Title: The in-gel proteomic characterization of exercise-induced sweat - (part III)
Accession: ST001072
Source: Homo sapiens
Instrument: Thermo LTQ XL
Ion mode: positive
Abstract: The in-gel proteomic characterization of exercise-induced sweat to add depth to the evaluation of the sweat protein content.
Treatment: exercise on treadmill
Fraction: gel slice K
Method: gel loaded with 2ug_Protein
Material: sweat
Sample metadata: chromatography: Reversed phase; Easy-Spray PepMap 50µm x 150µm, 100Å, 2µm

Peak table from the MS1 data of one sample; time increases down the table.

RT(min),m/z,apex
57.98,944.493,6.6e3
57.98,960.520,6.4e3
57.98,1069.525,5.5e3
57.98,897.440,5.1e3
57.98,708.624,4.3e3
57.98,367.991,4.2e3
57.98,669.329,4.0e3
57.98,584.800,3.8e3
57.98,936.482,2.6e3
57.98,857.129,2.3e3
58.11,357.048,6.3e3
58.11,381.224,4.2e3
58.11,627.851,4.1e3
58.24,371.257,2.4e4
58.24,424.305,1.3e4
58.24,689.242,7.7e3
58.24,369.225,6.7e3
58.36,367.268,4.7e4
58.36,660.487,2.8e4
58.36,425.310,2.3e4
58.36,391.283,2.3e4
58.36,351.215,1.3e4
58.36,355.245,5.5e3
58.36,364.268,3.2e3
58.47,431.205,1.9e4
58.47,371.278,8.8e3
58.47,351.264,3.5e3
58.59,483.351,1.5e4
58.59,475.377,7.3e3
58.59,582.428,5.4e3
58.71,369.263,1.0e4
58.83,523.382,3.0e4
58.83,781.525,3.4e3
59.11,840.566,3.1e4
59.11,779.511,5.9e3
59.24,890.647,7.4e3
59.24,735.484,4.4e3
59.24,809.520,1.1e3
59.39,757.468,8.0e2
59.39,565.380,7.3e2
